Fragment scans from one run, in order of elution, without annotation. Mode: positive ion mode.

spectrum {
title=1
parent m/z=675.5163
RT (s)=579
Peak;m/z;I
1;675.5215;9999
2;673.5068;4809
3;537.4925;3105
4;533.4410;2536
5;538.5236;2109
6;536.5073;1991
7;536.5168;1825
8;672.6437;1825
9;264.2765;1682
10;184.0717;1564
11;313.3448;1540
12;292.2838;1516
13;562.5065;1516
14;258.0785;1493
15;277.7430;1470
16;288.2221;1445
17;673.6224;1422
18;375.3308;1327
19;310.3015;1304
20;320.1263;1304
21;253.2190;1279
22;377.2627;1279
}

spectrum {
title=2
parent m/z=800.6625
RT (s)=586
Peak;m/z;I
1;184.0727;9999
2;602.5872;2015
3;620.5942;1445
4;264.2658;1124
5;247.2372;689
6;603.5861;683
7;261.1677;621
8;265.2737;615
9;252.2667;610
10;282.2751;610
11;738.5446;559
12;782.6449;559
13;783.6512;485
14;185.0789;480
15;739.5872;463
16;536.5923;424
17;265.1761;412
18;591.5677;412
19;339.4201;406
20;591.4549;406
21;266.2798;390
22;352.3286;384
}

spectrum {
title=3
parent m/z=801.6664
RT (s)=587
Peak;m/z;I
1;184.0726;9999
2;264.2659;1494
3;185.0744;1431
4;602.5836;1012
5;620.5863;893
6;261.1653;886
7;260.1588;870
8;356.3400;870
9;621.6109;806
10;494.5568;782
11;605.5914;735
12;739.5271;712
13;799.5421;712
14;590.5921;696
15;245.2318;664
16;603.5905;656
17;104.1097;648
18;186.0827;640
19;177.1867;632
20;410.4875;569
21;661.6107;569
22;293.3119;545
}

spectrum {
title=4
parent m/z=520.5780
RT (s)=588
Peak;m/z;I
1;520.5779;9999
2;320.3407;2932
3;518.5745;2323
4;283.2749;2146
5;260.1660;2106
6;483.5411;1969
7;480.5359;1811
8;482.5273;1437
9;282.3148;1417
10;281.1378;1398
11;120.9716;1378
12;505.5510;1378
13;473.3788;1359
14;228.2391;1339
15;273.1891;1260
16;209.1886;1240
17;502.5164;1240
18;270.2807;1221
19;96.0860;1161
20;197.0730;1102
21;433.3238;1102
22;432.2859;1083
}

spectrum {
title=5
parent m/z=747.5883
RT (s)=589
Peak;m/z;I
1;184.0728;9999
2;603.5464;1367
3;605.5481;1163
4;185.0746;671
5;603.6271;658
6;482.5337;505
7;121.1050;485
8;339.2820;466
9;282.1547;454
10;604.5297;447
11;98.9903;435
12;606.5457;428
13;58.0706;422
14;164.0101;409
15;415.9895;409
16;124.9990;402
17;161.0759;402
18;277.2915;396
19;299.1484;396
20;610.1055;396
21;385.2954;390
22;434.3630;383
}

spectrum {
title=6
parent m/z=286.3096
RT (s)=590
Peak;m/z;I
1;175.0618;9999
2;133.0500;1905
3;186.0541;1869
4;188.0683;1745
5;146.0574;1621
6;176.0652;1572
7;147.0695;1349
8;212.0752;1324
9;174.0541;1286
10;184.0711;1200
11;117.0599;1139
12;148.0845;940
13;146.1053;903
14;189.0812;842
15;192.0576;842
16;225.1269;842
17;158.0664;829
18;172.0780;817
19;187.1284;817
20;214.0931;792
21;200.0676;779
22;202.0861;779
}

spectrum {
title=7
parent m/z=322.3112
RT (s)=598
Peak;m/z;I
1;322.3097;9999
2;234.0239;1203
3;152.0711;1184
4;167.0647;1184
5;150.1359;1109
6;76.9425;1090
7;186.1234;1090
8;320.2969;1090
9;223.1072;1071
10;197.0961;996
11;320.1582;996
12;247.1759;977
13;282.1307;977
14;95.0923;959
15;111.0803;959
16;151.1166;940
17;121.0617;921
18;207.2532;921
19;193.0953;902
20;278.2135;902
21;107.0882;883
22;207.1817;865
}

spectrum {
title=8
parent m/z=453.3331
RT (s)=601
Peak;m/z;I
1;187.0362;9999
2;118.9427;1236
3;408.4569;1222
4;453.3386;1116
5;205.0483;1086
6;396.3875;1056
7;133.0723;1011
8;282.3058;965
9;229.2254;935
10;188.0731;890
11;349.3582;890
12;123.1209;875
13;210.0867;875
14;95.0843;860
15;186.9626;860
16;189.1624;860
17;224.0991;860
18;242.2839;860
19;401.3794;860
20;212.2299;845
21;261.1716;845
22;395.3860;845
}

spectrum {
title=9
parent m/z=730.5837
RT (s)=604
Peak;m/z;I
1;184.0729;9999
2;339.2886;2221
3;337.2769;1645
4;728.6464;1522
5;164.1232;1276
6;543.4869;1248
7;118.0862;1097
8;521.5179;1070
9;392.2840;1056
10;193.1202;1042
11;293.1871;987
12;107.0903;974
13;260.1701;933
14;590.5735;919
15;340.3116;892
16;302.2069;850
17;592.4686;850
18;164.0443;837
19;343.2079;837
20;728.8123;837
21;161.1346;823
22;549.4867;796
}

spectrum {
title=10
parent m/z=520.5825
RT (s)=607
Peak;m/z;I
1;520.5862;9999
2;424.4197;7045
3;464.5194;5268
4;482.5270;4875
5;382.3690;4162
6;282.3137;3950
7;270.3141;3486
8;155.1132;2456
9;288.2654;2384
10;242.2841;2348
11;491.3291;2348
12;416.4892;2278
13;140.0801;2242
14;480.4323;2206
15;517.4022;2206
16;300.1882;2170
17;479.3187;2135
18;482.4691;2135
19;518.5477;2135
20;210.0858;2029
21;254.2792;2029
22;310.3009;2029
}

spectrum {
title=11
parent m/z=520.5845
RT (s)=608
Peak;m/z;I
1;520.5814;9999
2;518.5818;3049
3;518.5513;3027
4;464.5107;2890
5;260.1585;2339
6;268.3026;2156
7;482.5431;1811
8;506.5712;1789
9;279.2850;1720
10;250.2645;1697
11;242.2555;1651
12;258.1590;1651
13;267.2648;1605
14;284.2959;1605
15;517.4558;1605
16;247.1892;1560
17;124.0880;1537
18;201.1639;1537
19;152.0372;1514
20;270.3270;1490
21;137.1278;1467
22;140.1399;1467
}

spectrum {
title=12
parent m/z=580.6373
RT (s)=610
Peak;m/z;I
1;282.3153;9999
2;254.2858;5390
3;536.5880;5009
4;283.3198;4094
5;492.5498;3034
6;255.2948;2917
7;296.3285;2353
8;578.6233;2235
9;262.2627;2047
10;520.5892;1859
11;578.6426;1788
12;463.3735;1765
13;561.6584;1765
14;135.1178;1741
15;538.5837;1741
16;438.4428;1694
17;299.3355;1623
18;510.5609;1623
19;321.2193;1600
20;426.6608;1600
21;273.2725;1529
22;380.4431;1529
}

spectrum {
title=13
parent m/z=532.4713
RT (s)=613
Peak;m/z;I
1;532.4725;9999
2;125.0907;2059
3;530.5566;1941
4;124.0848;1802
5;262.2481;1683
6;256.2598;1525
7;165.0925;1485
8;217.1178;1366
9;109.1012;1247
10;240.2718;1208
11;266.2438;1208
12;472.4505;1208
13;264.2821;1188
14;149.0300;1168
15;483.4142;1168
16;163.1191;1109
17;221.0869;1109
18;273.2563;1109
19;530.3672;1109
20;195.1728;1089
21;256.1631;1089
22;187.1020;1069
}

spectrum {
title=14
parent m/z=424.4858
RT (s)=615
Peak;m/z;I
1;424.4866;9999
2;422.4477;1791
3;199.0028;1356
4;95.0840;1218
5;109.0984;1218
6;125.0987;1218
7;382.4089;1200
8;139.0326;1165
9;57.9297;1130
10;378.4041;1130
11;297.3354;1078
12;97.1027;1061
13;115.1107;1061
14;125.0676;1044
15;199.0589;1044
16;111.0818;1009
17;392.3696;1009
18;273.0802;939
19;284.2890;939
20;149.1430;922
21;296.3011;922
22;165.1527;904
}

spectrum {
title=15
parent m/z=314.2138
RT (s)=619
Peak;m/z;I
1;175.0627;9999
2;314.2118;4257
3;189.0712;4013
4;146.0609;3723
5;186.0507;3332
6;202.0877;3091
7;312.3279;2481
8;132.0883;1654
9;213.1060;1629
10;212.0621;1606
11;123.0907;1582
12;147.0752;1509
13;186.0777;1509
14;107.0469;1460
15;174.0550;1460
16;174.8584;1460
17;273.1304;1435
18;220.2121;1313
19;184.0927;1265
20;209.0854;1265
21;273.2980;1265
22;176.0630;1192
}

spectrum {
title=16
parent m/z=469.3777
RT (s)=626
Peak;m/z;I
1;287.1723;9999
2;469.3769;6387
3;268.2959;4916
4;226.2607;3645
5;467.5327;3544
6;254.2852;3477
7;258.2760;3311
8;244.2633;3276
9;240.2695;3009
10;450.5048;2977
11;123.0749;2675
12;235.0150;2474
13;239.1008;2474
14;467.2537;2474
15;466.5273;2440
16;211.2142;2274
17;231.2426;2207
18;359.3665;2207
19;259.2863;2140
20;65.0112;2073
21;230.2430;2073
22;439.8230;2039
}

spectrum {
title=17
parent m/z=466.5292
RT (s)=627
Peak;m/z;I
1;464.5187;9999
2;254.2884;7450
3;244.2557;6435
4;450.5066;6074
5;258.2798;4777
6;287.2014;4697
7;240.2642;4533
8;287.1738;4008
9;268.3004;3523
10;270.3084;3523
11;391.1854;3278
12;177.1230;3037
13;214.2584;2956
14;113.1275;2873
15;135.1161;2793
16;234.0227;2754
17;104.9693;2632
18;255.1507;2632
19;253.2524;2551
20;256.3078;2551
21;255.2714;2510
22;284.2838;2469
}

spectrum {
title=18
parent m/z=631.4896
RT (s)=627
Peak;m/z;I
1;631.4905;9999
2;576.4792;1282
3;629.5773;1192
4;264.2700;1153
5;321.2412;1077
6;123.1128;961
7;629.4797;961
8;314.0481;910
9;628.5873;910
10;245.2230;897
11;260.1547;897
12;391.2810;884
13;167.1004;859
14;629.6765;846
15;320.2183;833
16;254.2982;820
17;502.3969;795
18;319.2188;782
19;557.5753;782
20;390.3733;756
21;204.0857;743
22;322.2416;743
}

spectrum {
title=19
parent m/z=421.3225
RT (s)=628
Peak;m/z;I
1;421.3203;9999
2;150.1429;1495
3;214.2125;1476
4;293.1763;1476
5;211.0868;1413
6;163.0677;1394
7;210.0984;1394
8;346.1669;1394
9;93.0678;1373
10;365.6958;1332
11;373.7988;1332
12;263.8062;1291
13;329.9229;1271
14;167.0541;1229
15;333.9173;1106
16;348.2596;1106
17;111.1136;1086
18;243.1543;1086
19;364.1844;1086
20;302.1406;1066
21;97.0697;1025
22;131.0806;1004
}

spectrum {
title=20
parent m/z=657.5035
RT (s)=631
Peak;m/z;I
1;657.5032;9999
2;339.2730;2192
3;338.2687;1844
4;301.3106;1639
5;227.1796;1413
6;319.2427;1394
7;369.2990;1311
8;133.0949;1291
9;266.2400;1271
10;267.2773;1271
11;219.2065;1250
12;373.2363;1229
13;655.6266;1229
14;163.1051;1209
15;193.1935;1209
16;612.5515;1209
17;339.2986;1168
18;397.3183;1147
19;655.5472;1147
20;523.6260;1106
21;602.5092;1086
22;273.1325;1066
}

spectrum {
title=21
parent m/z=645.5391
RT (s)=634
Peak;m/z;I
1;264.2673;9999
2;265.2696;3733
3;643.4860;3645
4;577.5010;3003
5;576.4887;2798
6;262.2423;2624
7;642.4706;2333
8;148.9852;2099
9;252.2655;2012
10;112.1107;1953
11;341.3033;1837
12;176.0795;1778
13;167.1023;1749
14;270.2789;1749
15;121.0982;1720
16;263.2566;1720
17;349.7213;1720
18;629.4976;1720
19;95.0840;1661
20;600.5628;1632
21;124.0847;1604
22;135.1139;1604
}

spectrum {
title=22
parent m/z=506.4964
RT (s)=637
Peak;m/z;I
1;254.2870;9999
2;417.3943;8749
3;256.2639;8666
4;492.5626;7333
5;250.2499;6249
6;437.9673;5834
7;240.2649;5668
8;104.9860;5580
9;140.1440;5248
10;264.2714;5165
11;98.9905;5000
12;458.3285;4917
13;283.1517;4834
14;435.3463;4834
15;256.2992;4582
16;229.1353;4333
17;324.3433;4333
18;268.3033;4167
19;147.1187;4084
20;371.2821;4084
21;502.4862;4084
22;239.1662;3999
}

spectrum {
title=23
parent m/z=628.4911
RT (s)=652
Peak;m/z;I
1;560.5047;9999
2;561.5080;4284
3;562.5192;2276
4;593.4969;1224
5;260.1650;1208
6;628.4835;1114
7;123.1158;1099
8;352.3280;1083
9;104.1045;1052
10;185.1093;1052
11;469.9663;1052
12;498.5267;1005
13;562.6499;1005
14;111.0891;958
15;177.1669;958
16;296.3484;942
17;445.3764;895
18;625.5806;895
19;111.1164;879
20;213.0517;879
21;133.0894;864
22;264.2646;864
}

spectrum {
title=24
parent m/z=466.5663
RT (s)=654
Peak;m/z;I
1;466.5669;9999
2;464.5494;3230
3;242.2966;2174
4;240.2884;1959
5;244.2807;1711
6;424.4821;1604
7;254.3066;1044
8;327.2792;829
9;450.5264;807
10;188.2063;764
11;309.1957;764
12;97.1137;732
13;107.0954;732
14;337.9300;721
15;343.1720;721
16;272.3114;710
17;241.2912;699
18;270.3280;678
19;282.3356;678
20;307.3146;678
21;422.0128;667
22;110.1115;646
}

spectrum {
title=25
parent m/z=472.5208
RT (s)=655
Peak;m/z;I
1;472.5231;9999
2;470.4106;9023
3;244.1361;1174
4;470.5648;1174
5;470.4957;1107
6;122.0671;1091
7;240.2876;1058
8;424.4761;1058
9;242.2978;1008
10;337.1411;959
11;415.3990;959
12;249.0305;909
13;137.1157;892
14;354.2334;892
15;469.9228;876
16;257.2566;859
17;259.2961;859
18;452.5312;859
19;470.3581;859
20;261.2606;843
21;144.1470;826
22;353.4071;826
}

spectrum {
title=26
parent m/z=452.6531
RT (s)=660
Peak;m/z;I
1;452.6541;9999
2;405.7562;898
3;308.7415;871
4;449.3196;858
5;123.1536;818
6;99.0712;764
7;349.3132;710
8;429.7439;710
9;402.8261;643
10;391.3850;630
11;269.3083;536
12;439.8044;523
13;450.3358;509
14;395.3793;442
}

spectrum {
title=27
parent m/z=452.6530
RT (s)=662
Peak;m/z;I
1;452.6552;9999
2;408.0781;891
3;424.1612;842
4;413.2187;806
5;392.4121;757
6;176.0847;708
7;93.0991;684
8;391.4046;622
9;191.0826;610
10;231.7442;610
11;105.0862;586
12;95.1086;537
13;435.7031;513
14;386.9492;464
15;249.8688;439
16;203.1588;403
17;415.8699;378
18;154.1626;366
19;434.4922;366
20;450.3989;330
21;450.8632;317
22;449.2352;293
}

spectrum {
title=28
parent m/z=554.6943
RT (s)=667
Peak;m/z;I
1;554.6898;9999
2;311.3716;7455
3;551.7712;3012
4;493.6824;2878
5;552.7463;2390
6;312.3726;2256
7;283.3262;2206
8;492.6843;2121
9;510.6946;1852
10;520.7044;1633
11;150.0135;1465
12;511.6908;1448
13;201.7592;1262
14;282.3552;1262
15;175.0615;1246
16;367.9793;1229
17;226.2482;1145
18;551.6187;1145
19;137.1694;1128
20;552.6812;1128
21;263.3123;1111
22;229.9773;1077
}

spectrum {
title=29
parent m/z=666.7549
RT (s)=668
Peak;m/z;I
1;264.3185;9999
2;252.3153;4880
3;511.6605;2763
4;265.3198;2459
5;510.6582;2341
6;300.3506;1838
7;95.0999;1653
8;495.3583;1587
9;369.4141;1573
10;282.3302;1428
11;253.3121;1310
12;247.2864;1190
13;384.4607;1190
14;224.2773;1058
15;649.7533;979
16;664.6267;965
17;353.2793;952
18;209.1497;886
19;606.3746;886
20;266.3201;846
21;389.3498;833
22;151.1795;820
}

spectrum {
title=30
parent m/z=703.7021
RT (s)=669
Peak;m/z;I
1;184.1055;9999
2;185.1113;1175
3;260.2155;1165
4;186.1125;1135
5;701.8192;1095
6;337.3366;777
7;701.7513;777
8;333.2923;677
9;303.2198;648
10;405.3823;648
11;202.1286;637
12;701.6078;627
13;164.0442;618
14;603.6510;618
15;633.6924;608
16;339.3517;597
17;71.9031;588
18;358.4319;588
19;701.7101;588
20;620.6489;578
21;510.6142;568
22;192.0682;558
}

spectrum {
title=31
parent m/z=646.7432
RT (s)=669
Peak;m/z;I
1;646.7437;9999
2;264.3149;4934
3;284.3321;2276
4;282.3428;2209
5;644.7244;2076
6;149.1491;1697
7;560.5967;1629
8;124.1152;1562
9;125.1191;1495
10;125.0975;1473
11;196.2007;1428
12;258.3265;1339
13;149.0495;1295
14;367.3729;1295
15;280.2872;1272
16;312.3747;1272
17;319.2779;1272
18;522.7104;1272
19;643.7304;1272
20;111.1101;1250
21;153.0785;1250
22;167.1310;1250
}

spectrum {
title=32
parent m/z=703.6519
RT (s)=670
Peak;m/z;I
1;184.0934;9999
2;700.7430;1516
3;166.1204;1439
4;701.7403;1413
5;164.0228;1350
6;703.6564;1248
7;700.6642;1019
8;108.8929;955
9;286.3393;892
10;169.1215;866
11;304.1987;841
12;192.1271;828
13;124.1019;803
14;122.9456;764
15;179.1036;764
16;279.2890;764
17;224.1120;726
18;251.1785;726
19;260.1909;726
20;209.1343;713
21;294.3056;713
22;419.2820;713
}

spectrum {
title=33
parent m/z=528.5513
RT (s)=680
Peak;m/z;I
1;528.5463;9999
2;526.5393;6074
3;525.5786;3545
4;526.5904;2289
5;254.2811;2065
6;260.1573;1566
7;525.5127;1360
8;484.5273;1256
9;525.6950;1205
10;239.2581;1119
11;507.5800;1102
12;189.0804;1084
13;110.1017;1067
14;247.2034;1050
15;460.4411;1050
16;487.2921;1033
17;478.4819;1016
18;508.5596;1016
19;148.8644;981
20;198.2134;981
21;273.3142;981
22;473.4687;981
}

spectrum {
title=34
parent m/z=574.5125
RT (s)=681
Peak;m/z;I
1;574.5140;9999
2;572.5653;1308
3;571.5698;1025
4;135.1133;778
5;256.2499;765
6;359.2710;753
7;556.4970;728
8;304.2845;716
9;571.4822;716
10;95.0857;704
11;298.3086;704
12;313.1835;704
13;572.6351;704
14;133.0876;691
15;560.5040;691
16;164.0835;679
17;480.5508;679
18;283.2935;666
19;525.7692;666
20;333.2397;654
21;315.2200;642
22;291.2239;630
}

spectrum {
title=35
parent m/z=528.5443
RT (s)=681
Peak;m/z;I
1;528.5485;9999
2;526.5380;7743
3;525.5696;2695
4;260.1556;2032
5;441.4027;1388
6;133.0899;1368
7;283.3144;1348
8;288.2127;1307
9;466.5169;1288
10;210.1257;1267
11;525.2908;1267
12;526.2753;1247
13;254.2737;1227
14;269.3046;1227
15;370.3263;1227
16;251.1554;1207
17;111.1149;1167
18;58.9887;1147
19;494.5251;1127
20;326.8947;1106
21;333.3558;1106
22;478.4789;1106
}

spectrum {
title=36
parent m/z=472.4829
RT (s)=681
Peak;m/z;I
1;472.4835;9999
2;469.5108;2472
3;259.2941;1784
4;468.9524;1693
5;163.1529;1601
6;469.4389;1601
7;149.1279;1578
8;226.2572;1578
9;428.3334;1533
10;255.2863;1465
11;470.5152;1465
12;148.9823;1442
13;381.2230;1442
14;369.2598;1373
15;282.2973;1350
16;469.5746;1305
17;288.2093;1258
18;219.0735;1213
19;292.2866;1213
20;153.0985;1190
21;451.5050;1190
22;241.2655;1144
}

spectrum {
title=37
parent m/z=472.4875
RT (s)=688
Peak;m/z;I
1;472.4899;9999
2;469.5139;4975
3;470.5204;4416
4;124.0940;1699
5;252.2388;1699
6;291.1886;1650
7;443.0026;1601
8;469.3389;1481
9;227.2466;1456
10;190.0904;1407
11;173.0887;1359
12;269.2971;1359
13;420.8206;1335
14;294.2801;1286
15;299.3174;1286
16;226.2468;1262
17;469.3991;1262
18;116.0685;1213
19;254.2918;1213
20;287.3076;1213
21;453.0920;1213
22;139.1506;1189
}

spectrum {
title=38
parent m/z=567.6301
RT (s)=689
Peak;m/z;I
1;282.3153;9999
2;264.2724;4887
3;520.5789;4189
4;284.3040;3999
5;268.2988;3618
6;283.3152;3554
7;285.3046;2920
8;254.2834;2793
9;324.3306;2285
10;297.2935;2253
11;121.1030;2158
12;173.0338;2095
13;124.0785;2063
14;226.2419;2031
15;241.2765;2031
16;565.5910;2031
17;198.2219;1999
18;269.1536;1999
19;291.2327;1999
20;447.9784;1999
21;478.5388;1999
22;227.2555;1968
}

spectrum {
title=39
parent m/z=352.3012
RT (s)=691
Peak;m/z;I
1;352.3038;9999
2;127.0479;1561
3;148.0899;1561
4;140.0762;1538
5;294.1310;1402
6;271.1704;1199
7;284.3479;1086
8;308.3405;1041
9;118.0841;1018
10;278.0116;1018
11;241.7684;973
12;113.0289;950
13;333.1452;928
14;295.1443;905
15;306.0863;905
16;208.1788;860
17;177.1241;814
18;247.0606;814
19;308.8224;814
20;313.1832;814
21;107.0884;746
22;347.4266;701
}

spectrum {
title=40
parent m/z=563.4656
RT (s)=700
Peak;m/z;I
1;282.3141;9999
2;520.5867;4035
3;284.2936;3879
4;256.2634;2398
5;328.3817;1816
6;240.2727;1614
7;262.2252;1546
8;156.1756;1479
9;502.4183;1479
10;506.6666;1479
11;151.0783;1435
12;254.2822;1435
13;280.3176;1412
14;166.0960;1390
15;546.5739;1390
16;149.0160;1367
17;264.2681;1323
18;476.5787;1323
19;520.3758;1278
20;142.1594;1256
21;267.2642;1256
22;126.1292;1233
}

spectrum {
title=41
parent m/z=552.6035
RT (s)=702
Peak;m/z;I
1;282.3167;9999
2;492.5523;5219
3;254.2826;5205
4;264.2696;3808
5;226.2552;3733
6;550.6166;3408
7;311.2948;3120
8;552.6005;2734
9;283.3127;2384
10;252.2691;1898
11;298.3100;1835
12;493.5535;1736
13;270.2763;1722
14;269.3022;1710
15;271.2824;1686
16;534.5505;1535
17;265.2722;1498
18;270.3258;1485
19;482.5355;1448
20;286.3090;1435
21;299.3107;1423
22;288.2859;1398
}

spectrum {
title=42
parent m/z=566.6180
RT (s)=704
Peak;m/z;I
1;282.3144;9999
2;566.6212;5248
3;256.2629;3318
4;282.2771;2690
5;283.3134;2624
6;284.2956;2473
7;252.2782;2429
8;564.6111;2300
9;264.2706;2169
10;464.5084;2125
11;268.3048;1931
12;478.5417;1909
13;507.5558;1714
14;226.2528;1692
15;564.6534;1540
16;237.1414;1496
17;149.0294;1432
18;124.0873;1388
19;296.2934;1388
20;298.3139;1367
21;327.4038;1367
22;366.4106;1345
}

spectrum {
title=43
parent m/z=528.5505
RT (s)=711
Peak;m/z;I
1;528.5521;9999
2;525.5811;3999
3;526.5388;3305
4;526.5731;2654
5;274.1785;2326
6;255.2844;2184
7;282.3158;2184
8;526.5530;1775
9;526.5826;1632
10;525.6489;1470
11;176.0664;1388
12;184.9914;1388
13;130.0966;1367
14;132.1066;1327
15;225.2337;1327
16;283.3113;1245
17;525.7034;1204
18;417.1411;1183
19;453.4630;1142
20;509.7646;1142
21;302.1361;1102
22;507.5590;1102
}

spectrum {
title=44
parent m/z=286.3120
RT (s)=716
Peak;m/z;I
1;175.0647;9999
2;146.0609;2607
3;176.0679;2002
4;188.0687;1804
5;186.0552;1575
6;147.0705;1460
7;187.0531;1272
8;162.0524;1064
9;231.1236;1064
10;202.0874;1022
11;174.0516;834
12;200.0836;751
13;212.0950;699
14;139.1158;677
15;177.1853;667
16;213.0746;667
17;200.1080;646
18;158.9598;636
19;93.0682;626
20;162.1065;626
21;83.8874;615
22;186.1084;615
}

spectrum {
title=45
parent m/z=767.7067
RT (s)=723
Peak;m/z;I
1;260.1641;9999
2;261.1653;1133
3;510.5574;1001
4;482.5309;862
5;725.4963;652
6;240.9776;621
7;467.3225;605
8;138.0648;590
9;467.3807;590
10;155.0863;543
11;184.0923;536
12;419.1880;528
13;246.1365;512
14;164.0051;497
15;763.8687;474
16;218.9873;458
17;251.2081;458
18;341.3032;450
19;765.5903;450
20;625.5428;442
21;124.0832;435
22;201.1042;435
}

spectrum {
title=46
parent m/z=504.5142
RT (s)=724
Peak;m/z;I
1;504.5152;9999
2;252.2290;1889
3;284.2906;1889
4;350.2961;1483
5;385.0121;1483
6;501.5276;1463
7;122.1072;1362
8;460.1141;1362
9;135.1191;1341
10;223.2079;1341
11;311.7879;1341
12;142.1563;1280
13;502.4978;1280
14;124.0921;1240
15;438.1928;1219
16;120.0817;1178
17;225.1544;1178
18;166.1104;1138
19;242.2753;1138
20;340.3489;1138
21;478.2616;1138
22;188.1228;1118
}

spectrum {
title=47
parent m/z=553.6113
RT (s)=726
Peak;m/z;I
1;282.3166;9999
2;254.2820;8295
3;492.5562;3376
4;226.2526;3098
5;283.3155;3025
6;255.2844;2863
7;256.2588;2364
8;550.6204;2320
9;510.5559;2246
10;511.5548;1880
11;520.5895;1586
12;268.2979;1556
13;534.5814;1542
14;269.2948;1512
15;521.5912;1512
16;494.5655;1483
17;464.5168;1380
18;465.5144;1322
19;551.6068;1293
20;536.5464;1248
21;493.5470;1233
22;553.6168;1189
}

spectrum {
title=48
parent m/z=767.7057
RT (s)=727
Peak;m/z;I
1;260.1645;9999
2;261.1682;2347
3;508.5374;1091
4;482.5257;526
5;482.5369;467
6;510.5510;443
7;509.5486;409
8;92.0087;380
9;468.3758;370
10;258.1431;355
11;482.2562;346
12;219.1697;321
13;299.1359;321
14;540.6038;321
15;259.9147;316
16;116.0838;307
17;470.3913;302
18;120.0600;297
19;579.5154;297
20;195.0004;292
21;218.1292;292
22;317.1245;282
}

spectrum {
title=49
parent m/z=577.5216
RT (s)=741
Peak;m/z;I
1;254.2856;9999
2;282.3157;5346
3;256.2660;4316
4;575.5891;3120
5;520.5988;2981
6;338.3343;2868
7;255.2912;2759
8;492.5572;2312
9;510.5438;2256
10;126.0980;2145
11;280.3010;2088
12;284.2965;2062
13;437.1388;1949
14;509.5456;1810
15;575.3627;1782
16;121.1105;1727
17;296.3420;1727
18;436.4925;1699
19;406.3801;1643
20;110.1256;1615
21;257.2769;1615
22;242.2858;1588
}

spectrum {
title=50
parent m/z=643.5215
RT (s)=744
Peak;m/z;I
1;643.5128;9999
2;641.6028;1938
3;264.2641;1415
4;139.1393;1337
5;106.8441;1299
6;243.2722;1299
7;139.0910;1240
8;180.1393;1182
9;168.1096;1143
10;273.1961;1124
11;282.2784;1124
12;553.5485;1124
13;509.5674;1085
14;137.1027;1066
15;514.5283;1066
16;577.3652;1066
17;123.1157;1008
18;508.5580;969
19;167.1137;950
20;349.1833;950
21;509.5579;950
22;610.6000;950
}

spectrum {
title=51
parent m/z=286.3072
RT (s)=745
Peak;m/z;I
1;175.0605;9999
2;146.0587;2863
3;188.0672;2863
4;186.0524;2453
5;176.0660;2441
6;202.0827;2303
7;189.0794;1918
8;174.0565;1618
9;133.0476;1083
10;148.0687;971
11;232.1337;846
12;130.0618;809
13;202.1122;797
14;203.0798;784
15;98.1272;772
16;147.0410;760
17;200.1092;747
18;252.8019;747
19;56.9667;735
20;214.0971;735
21;187.1078;722
22;188.0306;710
}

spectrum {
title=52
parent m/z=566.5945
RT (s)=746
Peak;m/z;I
1;282.3154;9999
2;264.2659;9677
3;283.3174;4650
4;226.2484;4033
5;508.5449;3872
6;282.2797;3628
7;520.5800;3252
8;265.2792;3198
9;284.2953;2903
10;464.5120;2688
11;478.5213;2580
12;280.2964;2527
13;564.6063;2446
14;284.2732;2285
15;564.5313;2178
16;254.2810;2151
17;256.2531;2151
18;312.3127;2097
19;121.1107;1990
20;193.2092;1990
21;301.2884;1963
22;546.0138;1882
}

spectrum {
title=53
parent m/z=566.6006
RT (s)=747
Peak;m/z;I
1;282.3156;9999
2;264.2692;5414
3;520.5870;2459
4;563.4907;2108
5;283.3170;2079
6;254.2807;1712
7;284.2866;1698
8;228.2334;1522
9;265.2692;1302
10;564.6269;1273
11;548.5649;1230
12;268.2963;1157
13;296.3124;1113
14;563.6097;1098
15;518.5216;1083
16;564.7092;1054
17;172.1015;1039
18;360.3669;1039
19;492.5457;1039
20;252.2636;1025
21;211.2033;1010
22;97.0266;981
}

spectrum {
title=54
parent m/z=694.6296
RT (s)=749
Peak;m/z;I
1;694.6274;9999
2;690.7864;2398
3;231.1594;1517
4;691.8136;1463
5;252.2726;1393
6;161.1347;1340
7;311.2934;1235
8;508.5594;1235
9;69.0602;1076
10;187.0933;1041
11;325.3114;1041
12;482.5357;1041
13;691.4873;1041
14;486.4913;1005
15;340.2868;987
16;264.2640;952
17;334.2489;952
18;375.2809;952
19;538.5801;952
20;189.1305;934
21;325.2397;934
22;466.5539;934
}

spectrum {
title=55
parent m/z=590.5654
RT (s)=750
Peak;m/z;I
1;590.5617;9999
2;124.0882;4079
3;179.1083;1763
4;226.9955;1688
5;573.5447;1662
6;588.5576;1612
7;588.4916;1537
8;362.3100;1511
9;588.5397;1485
10;254.0960;1461
11;308.2962;1461
12;282.3264;1435
13;284.2906;1435
14;122.0941;1411
15;123.0822;1411
16;185.0789;1411
17;268.3071;1411
18;322.2923;1411
19;95.0807;1385
20;492.5425;1385
21;528.5170;1385
22;310.2805;1335
}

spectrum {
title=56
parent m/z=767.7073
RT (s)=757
Peak;m/z;I
1;260.1640;9999
2;261.1674;2086
3;510.5656;1583
4;262.1762;783
5;258.1489;646
6;399.8134;520
7;261.0666;508
8;508.5345;508
9;183.9288;411
10;184.0862;400
11;282.2768;394
12;289.1984;388
13;231.1322;366
14;482.5272;366
15;644.5272;348
16;179.0446;326
17;232.1366;326
18;220.2158;320
19;251.8609;320
20;626.5234;320
21;700.6041;320
22;276.2478;314
}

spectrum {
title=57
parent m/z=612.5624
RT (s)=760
Peak;m/z;I
1;313.2753;9999
2;282.3211;3361
3;339.2905;2605
4;577.5134;2561
5;314.2787;2226
6;609.6882;2138
7;283.3227;1960
8;492.5424;1960
9;539.6146;1915
10;73.1054;1693
11;339.2395;1604
12;270.3236;1559
13;340.2952;1492
14;610.6316;1470
15;578.5243;1359
16;132.0936;1337
17;270.2826;1291
18;300.2881;1269
19;125.0841;1247
20;264.2776;1247
21;252.2779;1225
22;283.2667;1225
}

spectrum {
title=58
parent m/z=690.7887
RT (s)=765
Peak;m/z;I
1;690.7947;9999
2;688.6710;2472
3;283.2632;2197
4;688.7788;2197
5;480.5428;2106
6;494.5646;1968
7;339.3380;1578
8;96.9232;1510
9;94.0660;1487
10;181.1173;1418
11;588.5134;1396
12;650.5773;1396
13;618.5186;1327
14;237.1423;1305
15;462.4457;1305
16;521.6035;1305
17;466.5714;1282
18;166.1080;1213
19;511.5604;1213
20;295.1308;1144
21;300.2891;1144
22;302.0622;1144
}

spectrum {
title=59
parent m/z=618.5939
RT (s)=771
Peak;m/z;I
1;264.2667;9999
2;618.5908;4638
3;282.2711;4201
4;252.2735;1991
5;254.2798;1684
6;616.5490;1532
7;157.0697;1510
8;256.2625;1488
9;378.3234;1466
10;247.2061;1444
11;219.2070;1400
12;260.1563;1400
13;250.2627;1378
14;581.3086;1334
15;371.3692;1291
16;446.3675;1291
17;614.5764;1291
18;559.1381;1269
19;139.0797;1247
20;616.9094;1247
21;264.3289;1225
22;510.5598;1203
}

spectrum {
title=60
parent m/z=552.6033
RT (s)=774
Peak;m/z;I
1;282.3136;9999
2;254.2854;5566
3;550.6067;4018
4;550.5878;3818
5;226.2518;2737
6;464.5226;2705
7;493.5561;2597
8;492.5464;2396
9;550.6235;2364
10;535.5602;2318
11;268.2989;2303
12;269.3015;2272
13;296.3261;2225
14;264.2706;2086
15;283.3157;1947
16;270.3087;1932
17;520.5821;1747
18;494.5551;1529
19;534.6112;1484
20;496.5452;1438
21;521.5938;1438
22;532.5283;1406
}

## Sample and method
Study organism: Pseudomonas aeruginosa group
MS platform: maXis
Health: cystic fibrosis
Setting: pH 8
Material: sputum culture in artificial CF medium
Data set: WinCF pH Experiments
